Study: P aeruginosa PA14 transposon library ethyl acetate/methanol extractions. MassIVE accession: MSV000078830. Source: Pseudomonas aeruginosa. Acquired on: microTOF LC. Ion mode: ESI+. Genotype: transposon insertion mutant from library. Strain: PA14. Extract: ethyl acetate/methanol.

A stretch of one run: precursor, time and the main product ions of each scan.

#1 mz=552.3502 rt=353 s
strong (>30%): 409.2885 357.1842 211.1302
medium (5-30%): 181.1582 239.1611 385.2210 203.0208 153.1236 199.1643 85.0277 263.0429 287.1117 273.1286 187.0500 264.0467 169.0418 309.1378 186.0239 264.1192 144.1073 149.0069 245.0294 335.1127 425.2618 311.1359 242.1585 347.1319 391.1597 296.1757 148.0670 270.1825 135.1123 185.0081 299.1118 334.1975 383.2515

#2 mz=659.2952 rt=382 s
strong (>30%): 237.0675 453.1179 372.2360 327.6982 288.2006 555.4569 225.0257 281.1886 337.2047 347.1320 584.2426 472.1599

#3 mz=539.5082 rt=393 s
strong (>30%): 497.2803 265.2496
medium (5-30%): 257.2467 496.2868 247.2454 260.1593 258.1506 191.1796 498.2845 85.0629 95.0823 93.0670 111.0772 164.1485 377.8400 307.2580 286.1766 314.2242 107.0860 363.3250 503.5019 139.1091 190.1587 301.0773 244.9538 504.4810 379.3158 227.2013 383.1614 441.2165 165.1708 248.2401 267.2569 295.1455 536.6014 537.3252

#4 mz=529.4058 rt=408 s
strong (>30%): 529.4047
medium (5-30%): 527.2961 434.4017 184.0732 385.2482 152.0962 260.1566 274.1892 526.4769 205.1936 317.1008 328.3564 357.2555

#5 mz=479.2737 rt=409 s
strong (>30%): 479.2704
medium (5-30%): 315.3328 292.1313 140.1411 477.4103 348.1782 167.0605 251.0873
weak (<5%): 346.1474 440.2803 477.2292 476.4081 449.1517 236.2441 436.2904 326.2463 476.2968 477.1039

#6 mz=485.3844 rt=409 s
strong (>30%): 485.3781
medium (5-30%): 123.0975 317.3849 283.7707 290.1845 444.4496 483.7821 441.2572 447.2894 260.1671 385.2359 306.1867 318.3053

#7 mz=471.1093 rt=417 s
strong (>30%): 172.1135
medium (5-30%): 116.0518 208.0743 288.0315 154.9706 326.1532 337.1688 257.1524 117.0561 189.0699 231.0504 161.1486 128.1403 205.0927 468.4467 206.0248 269.0307
weak (<5%): 469.3440 286.0398 394.3074 427.2958 399.2705 467.3650

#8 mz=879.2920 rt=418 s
strong (>30%): 471.1031 473.1003
medium (5-30%): 172.1147 116.0505 472.1035 173.1197 474.1021 288.0376 286.0359
weak (<5%): 444.0585 287.0325 219.2021 287.1297 268.0385 475.0923 125.0210 485.4081 357.1423 496.3951 135.1086 290.0315 323.0984 286.1883 128.1475 342.2675 399.2463 174.1191 505.3679 470.8973 473.8084

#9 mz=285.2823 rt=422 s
strong (>30%): 186.0548 175.0638
medium (5-30%): 146.0595 147.0654 202.0857 200.0648 176.0648 188.0708 198.0918 130.0673 183.0632 172.0770 121.0975 184.0762 174.0563 201.0910 173.0870 187.0614 156.0762 98.9622 93.0611 159.0686 168.0838 189.0708 240.2487 214.0995 258.1768

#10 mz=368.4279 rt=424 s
strong (>30%): 368.4245
medium (5-30%): 188.0730 274.1792 187.1824 284.2974 193.1948 258.1562 138.1414 268.1754

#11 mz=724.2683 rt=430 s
strong (>30%): 683.2294 685.2298 684.2357
medium (5-30%): 667.1973 669.2006 359.0475 686.2256 722.3594 333.0291
weak (<5%): 415.1108 668.1956 381.0621 279.1126 417.0973 399.0789 630.1698 260.1673 721.3623 627.1606 361.0475 416.1113 651.1641 688.1946 701.2525 670.2060 687.2181 358.9398 261.1648 263.0635 277.0884 286.1157 401.0778 479.0327 513.4535 163.1128 251.1575

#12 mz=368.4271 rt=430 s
strong (>30%): 368.4250
medium (5-30%): 296.0988 240.1688 165.0642 201.1595 186.0586 268.2475 324.1307 366.3226

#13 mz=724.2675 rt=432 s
strong (>30%): 683.2321 685.2311 684.2357
medium (5-30%): 667.1999 686.2328 415.1119 669.1922 359.0466 226.9709 260.1566 261.1754 493.1356 399.0817 335.0236 335.1788 433.1127 628.1833 361.0587 377.0476 687.2492
weak (<5%): 333.0275 328.2178 279.1083 627.1739 347.9877 307.1241 316.2161 360.0488 668.1929 401.0653 437.1159 189.0091 329.2694 403.0773 549.2454 568.0563

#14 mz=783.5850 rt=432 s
strong (>30%): 393.2971 413.2658
medium (5-30%): 394.3018 414.2678
weak (<5%): 391.2824 301.1390 415.2692 395.3168 431.2739 281.1766 302.1443 389.2871 314.2092

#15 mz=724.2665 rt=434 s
strong (>30%): 683.2301 685.2289
medium (5-30%): 684.2379 667.1971 361.0434 686.2393 669.1888 415.1051
weak (<5%): 399.0728 417.1149 260.1585 241.1975 668.1851 384.3405 549.2231 359.0499 629.1605 511.1458 286.1826 215.0140 304.1932 314.2243 433.1115 309.2949 280.1208 578.6482 682.9680 315.0270 496.0698 302.9716 319.1644 357.1914 122.1023 287.1844 384.0355 282.1621

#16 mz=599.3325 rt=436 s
strong (>30%): 599.3271 260.1656
medium (5-30%): 261.1682
weak (<5%): 286.1759 413.2639 135.0721 173.1539 260.0748 174.1114 543.2674 263.1057 556.3898 577.3926 181.1106 193.1150 291.1301 491.2979 259.1771 597.5344 419.3112 258.1714 89.0593 253.9641 262.1737 326.1660 381.1810 537.2228 205.0114 294.1942 486.3936 596.3883 325.1078 360.1616 213.1212 235.1190 300.3042

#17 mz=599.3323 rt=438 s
strong (>30%): 599.3255
medium (5-30%): 260.1621
weak (<5%): 261.1721 597.4009 289.2075 596.3804 235.2357 584.3260 303.1044 442.2209 583.1796 172.0732 314.2014 174.0605 175.0626 297.1856 597.5161 288.1941 309.1317 345.2550 146.1112 449.2318 95.0885 272.1346 539.0845 466.2227 586.3151 597.2703 286.1838 255.2245 261.7935 563.2652 327.1789 596.5324 205.0017 217.1312

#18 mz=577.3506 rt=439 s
strong (>30%): 505.2849 449.2219 466.2254 465.2152
medium (5-30%): 409.1474 506.2856 450.2072 337.0941 393.1622 511.4623 331.1454 410.1381 394.1748 315.1285 199.0047 371.1665 561.5269 562.3428 175.0542 280.2912 421.3094 521.2686 274.2416 356.1076 269.1357 294.1825 561.3306 499.1120 353.0949 417.7582 535.0371 223.0316 242.9526 259.0574 407.2980 427.2437

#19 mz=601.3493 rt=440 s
strong (>30%): 599.3266 288.1999 260.1617
medium (5-30%): 563.2621 261.1562 364.2477 263.1766 482.1830 218.1180 244.1357 439.3560 476.4477 562.5228 309.1145 463.1300 582.3779 497.0907 228.1431 173.1614 219.1736 317.2131 331.1910 369.2646 553.5638 303.1924 315.1277 570.4875 158.0563 289.1309 433.3113 441.0008 495.3159 232.1269 286.1904 329.2335 310.1351

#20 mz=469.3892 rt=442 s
strong (>30%): 469.3847 172.1152
medium (5-30%): 286.0294 116.0516 429.3193 177.1179 160.1067 295.7588
weak (<5%): 270.2354 288.0272 206.1623 250.1786 425.3425 287.0436 340.1839 467.3452 467.4445 466.4456 206.9960 410.3007 213.1578 407.3365 466.3052 334.3078 452.3986

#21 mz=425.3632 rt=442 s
strong (>30%): 329.3037 171.1130 423.3094 174.1446 179.1426 378.3726 422.3435 389.3243 258.0330 385.2976 215.0979

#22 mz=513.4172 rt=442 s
strong (>30%): 513.4124
medium (5-30%): 122.0951 172.1103
weak (<5%): 260.1626 197.1656 511.3857 510.3241 140.1483 343.2355 511.4997 472.1040 286.0078 258.2373 510.4915 191.1795 261.1544 351.1811 443.3474 128.1440 458.2880 493.7295 296.1974 439.9049 473.1155 471.1212 177.1688 368.2252

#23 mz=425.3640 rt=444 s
strong (>30%): 423.3233
medium (5-30%): 407.2953 198.1780 366.2458 383.3569 213.1482
weak (<5%): 393.2701 351.2403 375.1923 408.3059 146.0955 422.4214

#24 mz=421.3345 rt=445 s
strong (>30%): 149.0225 391.2629 419.3186 407.3104
medium (5-30%): 139.0562 280.0774 175.1382 133.1009 193.1052 221.2262 136.1105 201.1682 418.3310 280.2161 258.2266 349.2244 408.2884

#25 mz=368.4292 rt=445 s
strong (>30%): 284.2996 280.1734 93.0668 186.0496 302.1503 95.0821 123.1182 233.0311 202.1095 324.3368

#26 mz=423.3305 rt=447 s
strong (>30%): 407.2832 299.2970 405.3422
medium (5-30%): 421.3355 251.1355 420.2604 393.3005 358.3579 421.1928 146.9821 156.0985 175.1457 365.2500 152.1028 282.2027 351.2384 391.2482 138.0875 212.1432 392.2701 380.0457 243.1893 295.1922

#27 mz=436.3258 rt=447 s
strong (>30%): 380.2552 421.2835 410.3883 420.2927 364.2339 188.1322
medium (5-30%): 382.2731 401.3100 100.0739 156.1303 274.2213 381.2519 393.2621 250.0761 383.2084 433.2401 191.0284 422.2751 433.3516 138.0501

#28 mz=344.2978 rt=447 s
strong (>30%): 328.2545 342.2393 188.0711 329.2646 175.0614 231.1557 252.1770 259.1890 330.2661
medium (5-30%): 202.1090 313.1493 272.1958 183.1734 323.0622 314.2488 240.2264 286.2323

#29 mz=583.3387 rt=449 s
strong (>30%): 581.3801 147.0749 225.0690 298.1954 268.2876 497.2608 498.2832 260.1752 327.2229 326.9463 382.2734 235.0289 314.2106 545.3889 441.2070

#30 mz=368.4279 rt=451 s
strong (>30%): 366.3635 285.2968 284.2907 324.3363 201.1679 95.0819 166.9855 268.1841
medium (5-30%): 109.1067 257.2337 298.1964 198.0790

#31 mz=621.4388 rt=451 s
strong (>30%): 583.3231 619.3616 286.1795 577.3892 227.1428 495.2931 180.1758 449.2034 520.3789 269.2498 408.3265 603.4222 337.0863 577.5270 600.5916 108.0838 358.3714 505.2953 584.3320 292.1843 327.2586 349.2238 273.2073
medium (5-30%): 618.5786

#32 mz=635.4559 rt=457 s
strong (>30%): 589.4306 364.3827 123.0973 633.4500 295.1731 122.0952 535.3029 284.2645 383.1614 540.2250 279.1827 360.3060 509.2941 443.1331 525.3801 288.1897 314.2581 339.2443 510.3051 587.3588 538.4191 580.5815 382.7872

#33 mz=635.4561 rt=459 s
strong (>30%): 633.4483 330.1590 148.0664 364.2473 509.3292 124.0817 632.5272 632.3669

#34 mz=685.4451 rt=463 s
strong (>30%): 685.4379
weak (<5%): 281.2321 286.1598 469.3260 496.2697 416.3018 609.4084 260.1674 442.2089 553.3184 635.3242 665.4431 683.6027 351.2540 530.6984 552.3081 495.2359 647.6254 440.2258

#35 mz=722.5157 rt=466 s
strong (>30%): 685.4348 495.2683
medium (5-30%): 607.3975 551.3260 439.2033 686.4398 608.3978 383.1347 497.2805 703.4251 496.2845 552.3163 664.4698 327.1681 282.2695
weak (<5%): 577.5308 526.2579 251.0368 578.5222 384.1483 266.2371 686.2375 580.5363 684.4020 551.0199 665.4752 328.0911 622.1699 440.2135 663.4744

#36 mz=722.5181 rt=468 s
strong (>30%): 685.4350 495.2553 607.3884 551.3243 439.1979
medium (5-30%): 663.4567 552.3265 496.2595 686.4254 609.4009 608.3864 440.1998 577.5394 327.1092 383.1480 664.4683 495.4582 497.2616 580.5314 385.1344 568.0243 685.7173
weak (<5%): 334.0276 685.1107

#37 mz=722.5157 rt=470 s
strong (>30%): 685.4318 607.3901 495.2639 439.1989 551.3231
medium (5-30%): 552.3368 663.4429 496.2679 608.4019 697.3815 282.2676 686.4304 528.4793 577.5109 698.4760 578.5109 440.5316 553.3079 383.1306 664.4606 169.0259 440.1902 278.1067 368.0401 513.2635 609.3859 639.4709 450.2707 384.1458
weak (<5%): 685.1481 665.4543

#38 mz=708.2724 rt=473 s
strong (>30%): 667.2404 669.2335 668.2454
medium (5-30%): 495.2694 607.3878 551.3328 651.2156 663.4583 439.2028 670.2424 383.0859 399.0764 608.3939 496.2737 653.2034 433.1202 685.2581 440.1980 385.0839 479.0703 687.2534 664.4410
weak (<5%): 552.3318 671.2211 652.2045 299.0296 384.1472 590.2843 361.0621 589.2781 595.1461 416.1000 315.0522 343.0273 612.1877 336.0715

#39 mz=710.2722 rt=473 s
strong (>30%): 667.2388 669.2378 668.2448
medium (5-30%): 607.3904 495.2628 608.4021 439.2098 651.2027 551.3277 653.1995 670.2369 496.2637 552.3364 399.0870 383.0936 433.1202 315.0508 317.0403 415.1095 445.0422 687.2581 553.3436
weak (<5%): 333.0443 672.2133 652.2181 671.2282 685.2532 385.0815 417.1205 613.1524 629.1647 611.1744 369.0591 223.0516 338.0375 435.1179

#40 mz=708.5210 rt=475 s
strong (>30%): 551.3251 495.2619 669.2377 607.3950 667.2407 439.2051 496.2673 663.4568 664.4483 668.2357 651.2045
medium (5-30%): 383.1376 608.3749 433.1203 363.1772 628.7052 610.3972 552.3217 609.3970 665.4479 117.0909 327.0873 333.0585 271.0741 316.0576 440.1933 643.6079 279.1049 417.1339 670.2279 225.0641 567.5099 260.1670 284.1143 330.9952 672.2171

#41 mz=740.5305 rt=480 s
strong (>30%): 164.0044 577.5237
medium (5-30%): 599.4904 266.2586 578.5008 109.1009 697.4701 414.2502 600.5432 698.5242 699.4937 120.9675 483.3830 211.1073 442.2632 121.0977 383.1381 645.3737 738.5544 459.2459 685.4381 737.5137 285.1260 344.1708 579.7396 251.0981 263.1579 455.2252
